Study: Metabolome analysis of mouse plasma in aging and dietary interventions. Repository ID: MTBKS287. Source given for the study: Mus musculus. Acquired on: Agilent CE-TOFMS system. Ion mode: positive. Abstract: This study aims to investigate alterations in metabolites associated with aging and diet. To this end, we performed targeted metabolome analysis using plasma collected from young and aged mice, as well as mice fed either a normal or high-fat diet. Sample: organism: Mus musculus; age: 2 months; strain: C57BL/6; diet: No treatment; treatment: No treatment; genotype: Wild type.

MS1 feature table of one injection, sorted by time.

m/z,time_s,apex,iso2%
67.200,974,3.0e3,-
162.990,975,3.9e3,-
182.033,976,3.2e3,-
125.039,978,2.8e3,-
67.162,978,4.3e3,-
266.199,979,6.3e3,-
153.035,979,6.0e3,-
86.098,979,3.7e3,-
154.085,980,2.7e3,-
66.644,982,4.6e3,-
107.072,982,3.7e3,-
93.049,983,3.0e3,-
116.997,984,4.2e3,-
64.017,984,3.5e3,-
66.540,985,4.9e3,-
66.803,986,3.7e3,-
66.597,988,4.6e3,-
66.253,989,7.9e3,-
425.219,989,6.5e3,-
162.991,990,4.7e3,-
67.021,990,3.3e3,-
135.027,990,3.2e3,-
153.031,990,7.3e3,-
66.719,990,4.1e3,-
138.055,991,3.5e3,-
83.149,991,2.6e3,-
66.917,992,3.3e3,-
122.059,994,3.6e3,-
67.025,994,3.2e3,-
297.238,994,2.6e3,-
302.198,995,5.9e3,-
107.072,996,3.4e3,-
93.052,996,3.3e3,-
254.161,996,2.5e3,-
413.331,998,3.0e3,-
135.027,1000,2.9e3,-
75.080,1000,6.0e3,-
135.023,1000,3.0e3,-
66.728,1001,4.0e3,-
153.035,1002,6.3e3,-
107.072,1003,3.5e3,-
147.041,1004,2.9e3,-
64.998,1004,2.8e3,-
67.011,1006,3.1e3,-
153.031,1006,6.7e3,-
66.296,1007,6.9e3,-
68.022,1007,3.9e3,-
68.076,1007,2.7e3,-
297.245,1007,2.6e3,-
385.298,1007,2.6e3,-
67.418,1007,2.5e3,-
66.455,1009,5.7e3,-
93.049,1009,3.4e3,-
64.020,1010,3.0e3,-
182.033,1012,3.1e3,-
66.277,1012,7.4e3,-
66.804,1012,3.7e3,-
107.072,1012,3.4e3,-
182.038,1012,3.0e3,-
148.098,1013,2.5e3,-
55.037,1014,1.0e4,-
66.230,1014,9.0e3,-
116.991,1016,5.4e3,-
68.998,1016,5.3e3,-
66.954,1016,3.3e3,-
93.053,1016,3.0e3,-
66.319,1018,6.9e3,-
66.785,1018,3.7e3,-
152.053,1018,5.3e3,-
130.051,1020,4.3e3,-
169.058,1021,5.0e3,-
217.045,1021,3.4e3,-
67.290,1021,2.7e3,-
64.971,1022,2.6e3,-
135.023,1026,3.2e3,-
64.017,1027,3.5e3,-
425.219,1028,6.5e3,-
67.285,1030,2.7e3,-
55.037,1032,1.1e4,-
425.212,1032,6.8e3,-
116.986,1033,4.5e3,-
66.997,1033,3.1e3,-
87.080,1034,2.6e3,-
66.024,1034,8.9e3,-
83.149,1035,2.8e3,-
107.073,1036,3.7e3,-
68.022,1038,4.2e3,-
297.239,1038,2.7e3,-
84.962,1038,3.2e3,-
104.071,1040,6.9e3,-
93.049,1040,3.3e3,-
147.071,1040,3.2e3,-
67.025,1041,3.2e3,-
66.629,1042,4.5e3,-
66.766,1042,3.9e3,-
182.033,1042,3.1e3,-
162.078,1043,2.8e3,-
197.229,1044,2.6e3,-
67.242,1044,2.9e3,-
65.996,1045,9.3e3,-
68.998,1046,5.7e3,-
153.031,1048,7.0e3,-
97.202,1048,2.6e3,-
288.262,1049,5.5e3,-
68.067,1050,2.7e3,-
68.021,1050,4.1e3,-
162.995,1051,4.0e3,-
177.105,1052,5.5e3,-
66.474,1052,5.2e3,-
385.291,1052,2.8e3,-
65.991,1053,9.0e3,-
66.969,1054,3.3e3,-
135.027,1054,3.0e3,-
66.029,1054,9.0e3,-
66.606,1054,4.6e3,-
297.239,1055,2.8e3,-
182.038,1056,2.8e3,-
65.902,1058,9.8e3,-
135.023,1058,3.4e3,-
93.052,1058,2.8e3,-
67.365,1059,2.7e3,-
107.069,1060,4.1e3,-
87.080,1060,2.9e3,-
55.037,1060,1.1e4,-
66.582,1060,4.9e3,-
66.898,1061,3.5e3,-
66.314,1062,6.8e3,-
425.212,1062,6.1e3,-
64.019,1062,3.3e3,-
153.035,1063,6.3e3,-
376.235,1063,5.9e3,-
66.644,1063,4.8e3,-
66.230,1064,8.7e3,-
64.016,1064,2.9e3,-
385.298,1064,2.5e3,-
66.024,1064,8.9e3,-
165.014,1064,2.8e3,-
66.757,1066,4.0e3,-
425.220,1067,6.8e3,-
182.033,1067,3.4e3,-
68.075,1067,2.9e3,-
288.262,1068,6.0e3,-
162.995,1068,3.5e3,-
93.051,1069,3.2e3,-
65.902,1070,1.1e4,-
67.181,1070,3.2e3,-
153.031,1072,6.9e3,-
274.163,1073,4.4e3,-
67.026,1074,3.2e3,-
140.071,1074,5.0e3,-
257.148,1075,5.7e3,-
68.076,1075,2.8e3,-
66.291,1076,7.3e3,-
116.996,1076,4.8e3,-
66.808,1076,3.9e3,-
93.053,1076,3.6e3,-
66.587,1078,4.8e3,-
421.354,1078,2.6e3,-
182.033,1079,3.5e3,-
83.149,1082,2.8e3,-
68.021,1083,4.2e3,-
66.503,1084,5.1e3,-
84.961,1084,2.7e3,-
175.108,1084,4.0e3,-
64.019,1088,2.9e3,-
67.219,1090,3.1e3,-
93.052,1090,3.0e3,-
182.038,1090,2.6e3,-
66.964,1091,3.3e3,-
311.254,1092,5.1e3,-
107.069,1092,4.0e3,-
64.979,1092,3.0e3,-
297.245,1092,2.8e3,-
64.016,1092,3.8e3,-
68.072,1092,2.6e3,-
68.018,1093,3.7e3,-
65.977,1096,9.1e3,-
67.242,1096,3.0e3,-
55.037,1097,1.0e4,-
66.470,1097,5.5e3,-
107.073,1098,3.7e3,-
425.220,1099,6.3e3,-
67.162,1100,3.8e3,-
134.045,1100,5.5e3,-
93.049,1101,3.2e3,-
67.323,1101,2.7e3,-
166.081,1101,2.6e3,-
162.991,1102,5.1e3,-
135.027,1102,3.4e3,-
84.962,1102,3.4e3,-
385.291,1102,2.6e3,-
93.053,1102,3.1e3,-
182.044,1102,3.0e3,-
165.014,1102,2.6e3,-
66.446,1103,5.7e3,-
118.087,1104,6.4e3,-
66.672,1104,4.4e3,-
65.949,1104,9.5e3,-
66.024,1107,8.8e3,-
425.213,1108,6.3e3,-
68.022,1108,3.9e3,-
134.039,1108,2.5e3,-
65.996,1110,9.4e3,-
66.253,1110,7.9e3,-
425.220,1110,6.6e3,-
66.540,1110,5.0e3,-
116.996,1110,4.8e3,-
214.051,1111,8.9e3,-
66.691,1111,4.1e3,-
427.093,1111,3.8e3,-
297.245,1112,2.8e3,-
197.224,1112,2.6e3,-
107.069,1113,3.8e3,-
65.902,1114,1.0e4,-
68.997,1115,5.3e3,-
87.080,1115,2.6e3,-
67.026,1118,3.2e3,-
66.446,1119,5.9e3,-
64.018,1119,3.4e3,-
182.033,1119,3.2e3,-
153.035,1120,6.6e3,-
66.997,1121,3.1e3,-
107.073,1123,3.7e3,-
67.323,1123,2.8e3,-
151.088,1124,4.2e3,-
68.996,1126,5.3e3,-
68.999,1126,4.9e3,-
162.990,1126,3.8e3,-
66.959,1127,3.4e3,-
164.984,1127,2.6e3,-
64.951,1128,2.5e3,-
165.063,1128,5.5e3,-
84.963,1128,3.0e3,-
68.020,1129,4.1e3,-
93.052,1129,3.3e3,-
66.029,1130,9.2e3,-
67.171,1130,3.5e3,-
425.219,1130,6.9e3,-
66.249,1132,8.3e3,-
65.888,1133,1.1e4,-
457.353,1133,3.2e3,-
297.239,1133,3.0e3,-
68.076,1133,2.9e3,-
66.526,1134,5.1e3,-
64.019,1134,2.8e3,-
135.023,1135,2.9e3,-
166.059,1135,2.8e3,-
67.205,1136,3.1e3,-
165.014,1136,2.7e3,-
97.212,1136,2.6e3,-
425.213,1137,6.5e3,-
116.991,1137,5.6e3,-
162.995,1138,4.1e3,-
93.049,1138,3.2e3,-
66.766,1138,4.1e3,-
83.149,1139,2.6e3,-
153.035,1140,6.8e3,-
66.870,1141,3.5e3,-
66.978,1141,3.3e3,-
183.211,1141,2.6e3,-
66.399,1142,5.9e3,-
204.032,1142,3.4e3,-
66.889,1146,3.6e3,-
425.220,1146,6.2e3,-
153.031,1147,7.2e3,-
162.991,1147,4.4e3,-
84.961,1147,3.4e3,-
66.917,1148,3.5e3,-
68.997,1150,5.7e3,-
425.213,1151,6.2e3,-
205.080,1151,2.7e3,-
66.024,1152,8.8e3,-
93.053,1152,3.3e3,-
297.245,1152,2.7e3,-
385.291,1152,2.5e3,-
132.066,1152,8.8e3,-
66.615,1152,4.8e3,-
107.073,1152,3.6e3,-
67.323,1152,2.8e3,-
97.171,1153,5.6e3,-
87.082,1153,3.1e3,-
64.016,1154,3.0e3,-
116.991,1154,6.0e3,-
164.985,1156,2.7e3,-
116.996,1158,5.5e3,-
83.149,1158,2.8e3,-
107.069,1159,4.1e3,-
66.898,1159,3.6e3,-
297.239,1159,2.7e3,-
369.301,1160,4.9e3,-
68.017,1161,3.6e3,-
66.230,1162,8.3e3,-
66.775,1162,3.9e3,-
67.399,1163,2.7e3,-
135.023,1164,3.2e3,-
307.087,1165,3.8e3,-
425.213,1166,6.8e3,-
67.304,1166,2.9e3,-
93.052,1166,2.9e3,-
369.295,1166,4.0e3,-
147.041,1166,2.6e3,-
64.018,1169,3.2e3,-
135.028,1169,3.1e3,-
67.314,1170,2.7e3,-
67.138,1171,4.2e3,-
87.081,1171,2.7e3,-
66.794,1172,3.8e3,-
135.023,1172,3.0e3,-
165.014,1172,2.7e3,-
68.072,1172,2.6e3,-
64.980,1175,2.9e3,-
66.719,1176,4.2e3,-
66.766,1180,3.9e3,-
66.813,1180,3.9e3,-
93.049,1180,3.0e3,-
165.058,1180,5.4e3,-
66.540,1181,5.3e3,-
425.219,1183,7.4e3,-
385.291,1183,2.6e3,-
107.073,1185,3.8e3,-
67.389,1185,2.6e3,-
297.239,1186,2.9e3,-
162.991,1188,5.2e3,-
297.245,1189,2.6e3,-
66.794,1190,3.7e3,-
66.029,1191,8.9e3,-
66.343,1192,6.6e3,-
68.076,1192,2.6e3,-
66.573,1192,4.8e3,-
297.239,1192,2.7e3,-
68.018,1193,4.3e3,-
87.080,1193,2.6e3,-
97.216,1194,2.5e3,-
66.230,1195,8.4e3,-
135.027,1195,3.0e3,-
267.228,1200,2.7e3,-
66.456,1200,5.5e3,-
66.988,1200,3.3e3,-
68.076,1200,2.8e3,-
66.315,1201,7.1e3,-
64.016,1201,3.4e3,-
67.021,1202,3.2e3,-
83.149,1202,2.8e3,-
67.370,1202,2.6e3,-
425.220,1203,6.3e3,-
135.023,1205,3.4e3,-
67.243,1205,2.8e3,-
97.202,1205,2.7e3,-
425.213,1206,6.9e3,-
64.019,1206,3.2e3,-
93.053,1206,3.0e3,-
457.353,1206,3.0e3,-
84.962,1208,2.8e3,-
66.738,1209,4.0e3,-
68.072,1210,2.6e3,-
151.095,1211,4.3e3,-
93.049,1211,3.0e3,-
425.220,1213,6.6e3,-
68.020,1213,4.0e3,-
147.046,1213,2.6e3,-
135.023,1216,3.3e3,-
84.963,1216,2.7e3,-
55.037,1218,1.1e4,-
107.072,1220,3.6e3,-
64.979,1220,2.7e3,-
162.995,1220,3.4e3,-
93.049,1222,2.9e3,-
297.245,1222,2.8e3,-
66.747,1222,4.1e3,-
66.230,1224,8.4e3,-
153.031,1224,7.3e3,-
116.996,1224,5.9e3,-
457.346,1224,2.7e3,-
84.962,1224,2.6e3,-
66.024,1226,8.6e3,-
425.213,1226,6.4e3,-
66.418,1228,5.9e3,-
135.028,1228,3.3e3,-
67.025,1229,3.2e3,-
93.053,1229,3.1e3,-
65.921,1230,1.0e4,-
107.069,1232,3.7e3,-
297.239,1232,2.6e3,-
68.998,1233,5.7e3,-
125.039,1233,3.1e3,-
64.020,1234,3.2e3,-
66.024,1234,9.2e3,-
68.018,1235,4.1e3,-
107.073,1236,3.3e3,-
267.235,1236,2.5e3,-
67.181,1237,3.1e3,-
425.220,1238,6.6e3,-
66.841,1238,3.6e3,-
66.432,1238,6.1e3,-
68.021,1239,4.3e3,-
67.026,1240,3.2e3,-
55.037,1241,1.0e4,-
66.286,1242,7.4e3,-
66.681,1242,4.3e3,-
66.535,1242,5.4e3,-
